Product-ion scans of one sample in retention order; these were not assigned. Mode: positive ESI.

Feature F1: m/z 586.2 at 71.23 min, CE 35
m/z 305.1 (21)  404.2 (31)  405.2 (100)  406.2 (18)  407.3 (8)  513.2 (10)  514.3 (15)  525.3 (10)  543.4 (14)  559.3 (20)  568.3 (13)  569.4 (36)  571.2 (12)  572.4 (10)

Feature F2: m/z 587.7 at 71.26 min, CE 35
m/z 283.2 (10)  305.2 (18)  345.1 (7)  405.2 (100)  406.2 (31)  407.2 (8)  514.3 (9)  515.3 (8)  525.3 (9)  543.3 (12)  559.3 (15)  569.3 (26)  570.2 (9)  572.3 (8)

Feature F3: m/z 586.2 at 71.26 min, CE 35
m/z 283.2 (7)  305.2 (17)  404.2 (28)  405.3 (100)  406.3 (10)  513.3 (9)  514.3 (12)  515.4 (9)  527.5 (7)  543.3 (12)  559.4 (19)  568.2 (11)  569.3 (31)  571.3 (12)

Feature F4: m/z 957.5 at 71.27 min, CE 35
m/z 655.2 (1)  671.5 (1)  673.3 (6)  687.4 (2)  705.3 (13)  759.4 (3)  777.3 (8)  795.4 (100)  801.5 (1)  903.4 (5)  921.4 (2)  939.2 (4)

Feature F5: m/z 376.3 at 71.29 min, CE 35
m/z 144.0 (20)  181.2 (19)  205.1 (20)  225.2 (30)  270.1 (20)  289.8 (26)  327.1 (22)  330.2 (43)  338.1 (46)  341.0 (98)  349.3 (50)  350.8 (34)  358.2 (100)  359.0 (64)

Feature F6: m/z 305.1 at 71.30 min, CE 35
m/z 203.0 (100)  287.1 (3)

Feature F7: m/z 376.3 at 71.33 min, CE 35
m/z 109.0 (15)  206.1 (15)  271.3 (14)  291.3 (15)  308.9 (15)  313.0 (21)  326.9 (19)  330.7 (27)  340.8 (18)  349.1 (25)  357.7 (23)  358.4 (100)  367.6 (47)  376.1 (21)

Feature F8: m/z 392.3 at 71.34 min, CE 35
m/z 137.1 (14)  148.9 (100)  150.0 (43)  166.8 (34)  167.8 (13)  191.2 (13)  260.6 (18)  278.7 (14)  280.0 (47)  370.0 (17)  374.3 (65)  375.4 (17)  376.3 (13)  383.0 (22)

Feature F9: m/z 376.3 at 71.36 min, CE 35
m/z 136.9 (13)  167.1 (16)  183.2 (18)  223.1 (16)  259.3 (12)  302.2 (26)  303.1 (17)  313.4 (24)  335.2 (11)  341.1 (64)  345.6 (29)  358.3 (100)  359.0 (25)  361.1 (30)

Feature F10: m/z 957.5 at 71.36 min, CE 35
m/z 673.5 (9)  687.6 (2)  705.4 (12)  723.4 (1)  759.5 (1)  777.3 (15)  795.4 (100)  805.6 (1)  819.3 (3)  867.6 (1)  885.3 (1)  903.5 (4)  921.3 (6)  939.1 (3)

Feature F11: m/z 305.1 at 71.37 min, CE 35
m/z 203.0 (100)  287.4 (4)

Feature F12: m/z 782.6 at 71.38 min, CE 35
m/z 403.4 (30)  414.9 (15)  437.3 (10)  519.3 (27)  529.4 (10)  601.4 (12)  603.1 (9)  613.6 (10)  621.6 (25)  649.3 (10)  651.2 (100)  736.4 (7)  765.3 (41)  767.8 (14)

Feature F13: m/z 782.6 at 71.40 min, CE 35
m/z 271.1 (24)  403.1 (33)  476.6 (8)  479.2 (9)  483.7 (8)  487.2 (9)  519.1 (16)  533.3 (9)  535.0 (9)  549.1 (12)  563.1 (16)  633.0 (13)  651.1 (100)  765.1 (17)

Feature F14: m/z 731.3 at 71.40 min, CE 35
m/z 357.4 (24)  411.3 (18)  450.9 (19)  466.2 (20)  499.5 (20)  539.3 (34)  540.6 (19)  541.6 (20)  569.3 (90)  581.2 (26)  583.6 (42)  599.2 (20)  673.5 (16)  713.3 (100)

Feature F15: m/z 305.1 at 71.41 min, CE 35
m/z 203.0 (100)  287.1 (3)

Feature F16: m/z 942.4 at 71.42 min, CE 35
m/z 426.1 (20)  470.6 (20)  630.0 (9)  640.3 (8)  659.0 (17)  685.2 (11)  690.4 (36)  780.2 (100)  879.0 (23)  886.0 (41)  924.0 (35)

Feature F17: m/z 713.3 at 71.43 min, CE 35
m/z 291.2 (64)  319.2 (38)  321.4 (35)  323.0 (85)  341.1 (52)  485.3 (40)  501.3 (86)  519.2 (48)  541.4 (46)  551.2 (90)  564.9 (57)  597.6 (36)  669.3 (56)  695.2 (100)

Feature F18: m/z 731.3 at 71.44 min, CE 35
m/z 311.3 (28)  347.1 (29)  501.4 (30)  518.9 (26)  541.2 (53)  543.3 (36)  569.5 (83)  581.2 (43)  600.4 (26)  631.5 (29)  687.4 (40)  700.5 (35)  712.5 (100)  713.2 (30)

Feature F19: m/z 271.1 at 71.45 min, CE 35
m/z 145.0 (7)  152.9 (38)  171.1 (7)  193.3 (6)  203.0 (51)  211.2 (8)  225.2 (17)  229.2 (14)  230.0 (7)  235.1 (7)  242.2 (6)  252.3 (20)  253.2 (100)  271.1 (96)

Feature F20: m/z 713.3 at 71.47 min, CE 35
m/z 253.0 (45)  255.3 (51)  321.2 (75)  323.3 (45)  331.2 (51)  341.3 (100)  411.2 (44)  497.4 (76)  519.3 (63)  540.8 (63)  579.4 (47)  659.9 (47)  694.8 (56)  695.5 (49)

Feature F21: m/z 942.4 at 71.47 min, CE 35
m/z 516.1 (54)  594.4 (65)  663.2 (65)  692.5 (92)  780.4 (72)  790.4 (85)  812.5 (26)  838.6 (100)  866.7 (36)

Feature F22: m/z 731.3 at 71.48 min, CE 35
m/z 383.3 (34)  433.4 (18)  560.3 (14)  569.3 (100)  570.5 (14)  583.4 (20)  627.5 (18)  643.2 (26)  665.7 (31)  673.4 (17)  685.0 (19)  687.5 (32)  712.7 (17)  713.5 (21)

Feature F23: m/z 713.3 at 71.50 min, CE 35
m/z 276.3 (31)  311.1 (31)  323.2 (100)  331.1 (28)  341.0 (59)  439.3 (28)  489.1 (30)  519.4 (42)  525.2 (29)  589.0 (51)  630.8 (32)  667.1 (45)  669.3 (38)  694.7 (46)

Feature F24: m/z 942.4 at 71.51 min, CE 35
m/z 371.3 (46)  435.6 (49)  474.2 (49)  519.4 (60)  645.0 (30)  668.4 (41)  696.5 (100)

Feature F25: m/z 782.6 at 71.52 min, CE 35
m/z 434.0 (64)  502.7 (64)  520.6 (51)  521.4 (75)  546.4 (58)  549.2 (49)  550.1 (43)  606.3 (68)  610.4 (80)  624.2 (43)  662.1 (59)  697.2 (74)  706.4 (60)  764.8 (100)

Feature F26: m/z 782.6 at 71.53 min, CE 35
m/z 248.9 (20)  284.0 (32)  402.2 (99)  473.3 (27)  520.4 (100)  564.8 (24)  660.9 (35)  666.4 (44)  681.9 (27)  701.1 (24)  744.2 (24)  746.7 (46)  754.2 (25)  764.3 (57)

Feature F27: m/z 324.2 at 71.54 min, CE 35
m/z 212.0 (3)  268.2 (100)

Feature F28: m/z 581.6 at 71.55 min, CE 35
m/z 178.1 (23)  317.5 (24)  365.3 (34)  393.4 (24)  419.3 (27)  423.4 (32)  455.1 (29)  507.4 (27)  508.7 (26)  521.0 (52)  522.9 (34)  523.5 (50)  535.2 (35)  563.4 (100)

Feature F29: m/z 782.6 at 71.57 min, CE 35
m/z 333.0 (53)  401.1 (52)  402.3 (84)  451.1 (52)  484.7 (68)  502.4 (100)  601.5 (69)  604.4 (62)  649.3 (60)  658.7 (50)  687.5 (63)  694.6 (52)  696.0 (65)  738.2 (90)

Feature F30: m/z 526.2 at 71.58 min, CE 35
m/z 218.1 (20)  228.1 (24)  253.6 (22)  277.2 (27)  367.1 (38)  390.5 (25)  395.2 (26)  432.5 (20)  438.2 (59)  468.3 (26)  491.0 (36)  507.8 (100)  508.5 (55)  509.6 (47)

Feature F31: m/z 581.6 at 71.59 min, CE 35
m/z 287.6 (40)  330.2 (18)  349.3 (27)  407.5 (27)  411.3 (19)  417.0 (21)  467.4 (19)  521.6 (22)  523.4 (39)  545.9 (23)  551.3 (26)  563.3 (100)  564.0 (32)  564.8 (19)

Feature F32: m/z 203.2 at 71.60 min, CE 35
m/z 80.9 (7)  95.0 (18)  105.0 (11)  107.0 (6)  109.0 (12)  119.0 (16)  121.1 (9)  123.1 (3)  133.0 (44)  135.1 (2)  147.0 (100)  161.0 (24)  175.0 (34)  185.1 (4)

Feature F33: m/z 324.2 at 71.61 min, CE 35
m/z 212.2 (3)  268.2 (100)  306.2 (1)

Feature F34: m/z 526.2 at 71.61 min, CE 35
m/z 190.2 (51)  310.5 (69)  342.3 (50)  362.5 (64)  367.0 (95)  382.2 (74)  406.5 (54)  425.5 (59)  426.7 (63)  481.2 (67)  484.4 (79)  507.6 (100)  509.3 (84)  517.1 (68)

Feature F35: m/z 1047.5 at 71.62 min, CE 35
m/z 311.2 (37)  489.4 (14)  557.6 (17)  679.5 (9)  719.4 (13)  737.2 (10)  755.0 (13)  849.3 (13)  867.2 (33)  881.6 (9)  885.3 (100)  917.3 (26)  1011.4 (20)  1029.3 (41)

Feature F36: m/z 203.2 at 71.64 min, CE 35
m/z 81.1 (6)  94.9 (20)  105.0 (9)  107.1 (8)  109.0 (12)  119.1 (16)  121.1 (9)  123.0 (4)  133.0 (45)  147.0 (100)  161.0 (25)  174.1 (3)  175.0 (39)  185.0 (5)

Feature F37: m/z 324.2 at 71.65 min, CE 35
m/z 212.1 (3)  268.2 (100)  306.2 (1)

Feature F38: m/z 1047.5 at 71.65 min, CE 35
m/z 310.5 (10)  311.1 (37)  379.4 (6)  489.5 (17)  557.4 (8)  719.6 (7)  755.3 (13)  867.4 (50)  885.1 (100)  899.3 (17)  917.3 (31)  971.4 (7)  1011.5 (14)  1029.4 (42)

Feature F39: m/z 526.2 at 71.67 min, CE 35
m/z 308.9 (34)  323.8 (22)  354.3 (36)  393.1 (61)  396.5 (59)  418.5 (23)  452.9 (32)  467.4 (24)  473.3 (23)  479.7 (40)  497.4 (24)  508.2 (100)  509.2 (29)  517.5 (49)

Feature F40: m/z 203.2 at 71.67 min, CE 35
m/z 81.0 (8)  94.9 (16)  105.1 (9)  107.0 (6)  109.0 (13)  119.1 (16)  121.1 (8)  123.1 (4)  133.0 (53)  135.2 (2)  147.0 (100)  161.1 (28)  175.0 (48)  185.1 (4)

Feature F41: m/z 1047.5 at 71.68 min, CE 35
m/z 311.2 (48)  465.6 (6)  489.4 (7)  737.4 (18)  755.2 (17)  849.5 (17)  867.4 (37)  885.2 (100)  891.9 (5)  899.5 (5)  917.2 (30)  971.4 (16)  1011.6 (9)  1029.4 (47)

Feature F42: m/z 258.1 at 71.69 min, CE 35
m/z 81.0 (13)  131.1 (31)  145.1 (15)  186.0 (16)  187.1 (14)  188.0 (13)  202.2 (15)  212.3 (21)  225.8 (14)  229.4 (15)  230.2 (23)  237.2 (42)  239.3 (50)  240.2 (100)

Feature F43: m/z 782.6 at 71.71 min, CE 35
m/z 271.2 (48)  295.3 (14)  311.2 (27)  403.2 (51)  405.3 (13)  465.2 (19)  519.1 (100)  520.4 (21)  553.4 (12)  607.0 (18)  633.1 (19)  651.2 (99)  739.2 (19)  765.3 (54)

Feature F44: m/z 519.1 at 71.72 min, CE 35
m/z 271.0 (100)  410.9 (3)  433.1 (20)  461.4 (1)  475.0 (4)  483.2 (2)  500.9 (6)

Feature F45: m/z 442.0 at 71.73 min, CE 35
m/z 227.6 (19)  265.0 (24)  296.6 (22)  311.2 (22)  333.6 (21)  381.1 (20)  382.0 (20)  383.1 (18)  384.2 (26)  396.2 (29)  405.4 (40)  423.2 (100)  424.6 (41)  432.1 (21)

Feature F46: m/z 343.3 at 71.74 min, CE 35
m/z 137.1 (1)  236.1 (4)  244.8 (2)  255.3 (1)  307.3 (4)  314.4 (4)  315.3 (2)  325.2 (100)

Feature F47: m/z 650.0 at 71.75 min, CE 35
m/z 218.2 (33)  265.7 (27)  271.0 (23)  391.4 (52)  453.0 (26)  454.8 (26)  465.6 (100)  467.5 (44)  519.1 (26)  575.5 (38)  605.1 (27)  617.0 (30)  631.4 (68)  632.3 (89)

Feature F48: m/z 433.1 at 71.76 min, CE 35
m/z 217.1 (16)  271.1 (100)  279.1 (4)  283.3 (5)  358.4 (6)  371.3 (5)  375.2 (15)  389.4 (4)  396.6 (5)  397.3 (11)  403.2 (5)  414.4 (12)  415.1 (44)  416.0 (9)

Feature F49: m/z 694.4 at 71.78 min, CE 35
m/z 241.4 (24)  271.2 (37)  353.2 (34)  461.1 (27)  479.5 (28)  497.3 (100)  522.4 (26)  560.5 (24)  607.2 (28)  657.8 (36)  659.3 (40)  672.2 (39)  676.1 (54)  677.0 (27)

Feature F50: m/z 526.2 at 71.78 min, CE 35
m/z 261.3 (18)  291.3 (22)  354.2 (23)  394.3 (28)  395.4 (17)  417.3 (21)  418.4 (21)  477.3 (27)  480.0 (28)  480.7 (16)  490.8 (23)  508.0 (100)  508.9 (42)  509.5 (20)

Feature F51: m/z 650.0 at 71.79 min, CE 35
m/z 291.1 (51)  393.9 (34)  406.1 (44)  414.9 (34)  425.3 (69)  429.6 (39)  437.4 (59)  453.5 (53)  517.6 (37)  532.4 (34)  573.1 (51)  591.1 (71)  631.3 (100)  632.5 (57)

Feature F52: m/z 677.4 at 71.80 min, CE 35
m/z 261.4 (32)  285.3 (32)  301.3 (53)  423.1 (66)  450.2 (39)  451.4 (48)  472.6 (33)  475.1 (70)  478.6 (34)  531.4 (54)  589.5 (100)  609.4 (68)  645.3 (35)  659.0 (64)

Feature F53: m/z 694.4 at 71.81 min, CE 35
m/z 335.4 (17)  353.0 (46)  353.7 (12)  398.3 (11)  497.3 (100)  514.0 (16)  520.0 (18)  657.6 (21)  659.2 (48)  665.1 (21)  667.9 (14)  675.8 (45)  676.9 (57)  678.9 (13)

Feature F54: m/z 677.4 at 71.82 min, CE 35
m/z 239.3 (27)  271.2 (20)  407.5 (20)  409.5 (25)  431.0 (25)  451.5 (34)  544.4 (19)  559.2 (36)  585.5 (30)  596.3 (73)  617.3 (23)  626.5 (28)  658.4 (42)  659.4 (100)

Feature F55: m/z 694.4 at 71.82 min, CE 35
m/z 271.3 (25)  351.4 (28)  353.1 (27)  409.3 (32)  483.5 (19)  498.3 (34)  515.4 (26)  553.3 (19)  586.3 (21)  597.7 (21)  635.4 (18)  637.9 (26)  671.2 (20)  677.5 (100)

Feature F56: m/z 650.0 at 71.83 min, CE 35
m/z 320.8 (29)  425.1 (28)  433.4 (66)  437.4 (100)  443.3 (39)  445.2 (30)  453.4 (42)  487.5 (34)  520.0 (38)  591.5 (64)  593.3 (29)  606.8 (27)  617.1 (54)  632.2 (61)

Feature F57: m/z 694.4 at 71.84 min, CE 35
m/z 261.4 (28)  272.0 (26)  353.2 (100)  443.3 (23)  453.4 (19)  481.3 (31)  497.3 (96)  546.2 (18)  635.4 (33)  659.3 (58)  662.5 (23)  675.7 (25)  676.4 (72)  677.1 (51)

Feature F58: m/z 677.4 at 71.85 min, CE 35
m/z 325.1 (19)  371.3 (17)  453.5 (20)  459.4 (17)  515.4 (51)  561.3 (17)  575.2 (16)  589.3 (17)  591.3 (27)  627.6 (16)  645.4 (16)  648.9 (28)  659.4 (100)  660.7 (18)

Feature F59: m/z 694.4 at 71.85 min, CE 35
m/z 293.0 (27)  312.5 (25)  313.4 (23)  335.3 (34)  349.2 (37)  413.0 (24)  515.6 (23)  549.1 (22)  563.1 (36)  635.5 (34)  660.2 (30)  663.5 (41)  677.5 (100)  679.8 (37)

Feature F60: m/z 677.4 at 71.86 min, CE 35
m/z 246.2 (43)  346.2 (58)  404.4 (51)  425.4 (25)  449.6 (34)  468.9 (31)  511.0 (51)  569.6 (24)  594.7 (21)  621.3 (27)  633.2 (69)  646.3 (34)  660.2 (83)  662.6 (100)

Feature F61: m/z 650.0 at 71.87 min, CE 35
m/z 271.2 (39)  275.3 (24)  309.1 (31)  395.0 (49)  403.1 (25)  415.4 (28)  516.9 (40)  519.3 (36)  529.1 (27)  531.3 (28)  590.5 (25)  591.4 (27)  631.5 (80)  632.3 (100)

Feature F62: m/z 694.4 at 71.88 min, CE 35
m/z 335.4 (33)  354.0 (33)  365.1 (32)  467.0 (31)  479.1 (80)  498.2 (33)  501.3 (36)  503.4 (38)  515.6 (76)  635.4 (40)  660.5 (32)  665.1 (34)  677.0 (100)  677.9 (34)

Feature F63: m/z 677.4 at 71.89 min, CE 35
m/z 273.2 (58)  424.1 (47)  424.8 (91)  443.2 (47)  521.4 (66)  562.1 (100)  603.0 (63)  618.2 (49)  641.7 (58)  643.2 (79)  646.2 (49)  659.6 (74)  660.4 (99)  672.2 (100)

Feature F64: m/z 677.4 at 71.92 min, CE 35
m/z 242.4 (43)  254.1 (61)  308.9 (85)  492.1 (82)  535.2 (74)  587.6 (64)  596.7 (88)  625.5 (91)  634.0 (100)  642.9 (88)  646.2 (44)  647.4 (92)  659.6 (90)  661.1 (63)

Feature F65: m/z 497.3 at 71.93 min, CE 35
m/z 199.1 (9)  243.3 (12)  261.2 (31)  315.1 (11)  317.3 (11)  327.2 (10)  333.3 (11)  335.2 (100)  351.2 (18)  369.4 (17)  405.4 (10)  443.4 (40)  461.3 (25)  479.3 (54)

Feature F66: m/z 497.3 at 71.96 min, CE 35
m/z 159.1 (9)  261.3 (26)  317.2 (10)  327.2 (12)  333.4 (10)  335.3 (100)  341.3 (9)  351.2 (16)  369.2 (26)  387.3 (12)  405.3 (11)  443.4 (48)  461.3 (32)  479.3 (46)

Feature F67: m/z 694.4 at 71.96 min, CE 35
m/z 277.4 (3)  358.4 (100)  409.4 (3)  439.5 (4)  534.4 (8)  535.2 (3)  564.3 (3)  565.5 (3)  615.3 (72)  616.0 (24)  652.3 (5)  661.3 (7)  678.4 (3)  679.2 (4)

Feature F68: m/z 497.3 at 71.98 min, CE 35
m/z 159.1 (9)  261.3 (15)  303.3 (10)  315.2 (9)  317.3 (10)  327.3 (8)  335.3 (100)  351.2 (20)  369.4 (24)  387.4 (11)  405.3 (10)  443.3 (35)  461.3 (25)  479.2 (44)

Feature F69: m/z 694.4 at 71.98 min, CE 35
m/z 335.4 (2)  354.1 (2)  358.3 (100)  439.0 (2)  499.1 (3)  515.5 (2)  524.3 (2)  534.5 (18)  598.4 (2)  615.4 (64)  616.2 (2)  623.7 (2)  661.3 (3)  678.6 (2)

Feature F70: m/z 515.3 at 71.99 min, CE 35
m/z 253.1 (25)  275.2 (20)  325.0 (23)  350.0 (20)  351.2 (28)  353.0 (21)  367.2 (25)  381.5 (21)  427.3 (27)  441.2 (36)  455.2 (18)  480.2 (18)  497.3 (100)  505.8 (22)

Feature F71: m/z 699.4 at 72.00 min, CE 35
m/z 347.2 (3)  365.2 (6)  421.3 (3)  537.3 (100)  538.4 (15)

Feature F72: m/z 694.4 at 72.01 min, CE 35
m/z 249.1 (2)  277.0 (8)  323.2 (3)  335.4 (2)  353.4 (3)  358.3 (100)  409.1 (2)  499.1 (2)  534.6 (8)  615.5 (84)  619.3 (2)  642.1 (2)  654.0 (2)  678.4 (3)

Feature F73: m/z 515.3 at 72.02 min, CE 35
m/z 351.2 (12)  353.3 (51)  357.4 (10)  358.5 (15)  383.1 (16)  385.3 (12)  413.5 (11)  429.1 (12)  441.3 (13)  443.5 (19)  455.6 (11)  472.3 (14)  479.4 (20)  497.4 (100)

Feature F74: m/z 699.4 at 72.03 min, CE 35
m/z 347.1 (3)  365.2 (5)  421.2 (3)  537.4 (100)  538.4 (13)  681.2 (1)

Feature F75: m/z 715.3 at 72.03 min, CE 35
m/z 307.0 (57)  311.3 (35)  339.3 (31)  377.3 (81)  437.2 (31)  455.3 (43)  535.0 (48)  555.7 (48)  583.0 (100)  657.1 (31)  663.3 (41)  674.5 (53)  675.1 (51)  697.4 (63)

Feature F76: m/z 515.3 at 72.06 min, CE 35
m/z 213.1 (15)  265.1 (15)  271.1 (23)  311.2 (28)  327.1 (22)  339.3 (12)  358.6 (20)  366.7 (12)  385.2 (68)  405.0 (18)  441.2 (42)  479.4 (12)  497.2 (100)  498.3 (13)

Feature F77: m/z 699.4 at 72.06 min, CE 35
m/z 259.2 (1)  347.2 (3)  365.2 (7)  421.2 (3)  537.4 (100)  538.3 (15)

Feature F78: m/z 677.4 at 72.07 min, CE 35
m/z 222.7 (13)  271.3 (100)  384.8 (11)  397.4 (11)  486.4 (13)  487.1 (16)  503.4 (13)  551.2 (24)  603.3 (15)  631.3 (12)  632.7 (12)  635.4 (14)  647.2 (29)  661.2 (48)

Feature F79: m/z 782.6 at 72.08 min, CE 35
m/z 335.0 (8)  371.1 (7)  403.2 (100)  439.0 (9)  565.1 (13)  607.4 (12)  648.4 (13)  651.4 (10)  666.6 (24)  673.8 (39)  697.2 (22)  719.1 (9)  749.0 (15)  764.5 (17)

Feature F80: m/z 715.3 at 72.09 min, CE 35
m/z 277.4 (60)  376.2 (58)  436.9 (46)  485.2 (56)  541.0 (56)  553.5 (50)  569.1 (76)  576.4 (54)  627.5 (49)  634.0 (67)  655.7 (67)  664.8 (70)  680.1 (100)  697.5 (92)

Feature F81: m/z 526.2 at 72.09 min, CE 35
m/z 238.1 (34)  277.9 (31)  327.4 (46)  346.8 (28)  361.2 (100)  384.3 (25)  395.8 (32)  408.3 (92)  418.1 (36)  466.5 (26)  480.1 (28)  494.4 (25)  508.2 (94)  509.3 (35)

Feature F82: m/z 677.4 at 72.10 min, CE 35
m/z 255.5 (32)  271.2 (100)  462.0 (31)  467.5 (27)  503.3 (23)  517.5 (30)  579.2 (28)  593.5 (23)  619.5 (33)  635.5 (43)  646.3 (23)  647.2 (45)  657.1 (33)  661.5 (66)

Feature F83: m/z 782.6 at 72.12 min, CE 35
m/z 339.1 (11)  375.9 (9)  402.3 (9)  403.2 (100)  454.6 (12)  476.8 (10)  520.2 (11)  544.3 (11)  607.2 (39)  620.5 (15)  650.2 (8)  651.3 (38)  697.3 (16)  764.3 (43)

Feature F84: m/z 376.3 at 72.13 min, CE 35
m/z 122.8 (23)  141.0 (18)  169.2 (43)  218.4 (33)  267.3 (19)  313.3 (36)  317.1 (67)  319.3 (19)  330.0 (39)  330.6 (22)  341.3 (27)  357.8 (27)  358.4 (100)  359.2 (92)

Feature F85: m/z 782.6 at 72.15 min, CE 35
m/z 283.3 (17)  402.3 (16)  403.3 (100)  408.2 (8)  502.5 (15)  520.5 (8)  618.6 (7)  623.4 (7)  650.4 (13)  696.8 (35)  739.1 (9)  747.3 (22)  749.8 (8)  764.8 (11)

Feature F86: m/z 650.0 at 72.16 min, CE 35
m/z 259.1 (23)  262.2 (17)  270.8 (39)  272.4 (27)  369.1 (17)  371.2 (18)  410.8 (18)  457.4 (22)  487.0 (21)  509.4 (22)  568.3 (17)  589.2 (38)  591.5 (25)  631.4 (100)

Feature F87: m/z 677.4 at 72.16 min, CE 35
m/z 271.1 (100)  345.2 (9)  367.3 (9)  393.1 (13)  405.3 (10)  439.4 (9)  463.1 (9)  465.4 (10)  575.4 (11)  579.3 (14)  611.4 (15)  635.2 (8)  647.1 (22)  661.3 (40)

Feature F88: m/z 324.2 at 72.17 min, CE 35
m/z 212.1 (3)  268.1 (100)  306.1 (1)

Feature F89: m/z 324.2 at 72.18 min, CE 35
m/z 212.1 (3)  268.2 (100)

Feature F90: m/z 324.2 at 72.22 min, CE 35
m/z 212.1 (4)  268.2 (100)  306.2 (1)

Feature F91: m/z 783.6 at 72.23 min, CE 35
m/z 255.3 (2)  271.2 (3)  283.1 (5)  284.1 (4)  311.3 (2)  403.2 (100)  445.2 (2)  565.1 (3)  607.2 (4)  651.2 (29)  697.0 (10)  697.7 (2)  739.1 (3)  765.3 (2)

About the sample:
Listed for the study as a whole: Petroselinum crispum, blank sample
MS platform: LTQ-FT (Thermo Fisher Scientific)
This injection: cultivar: Paramount; organism: Petroselinum crispum; treatment: greenhouse grown, 15N labeled
Data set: LC-MS analysis of parsley
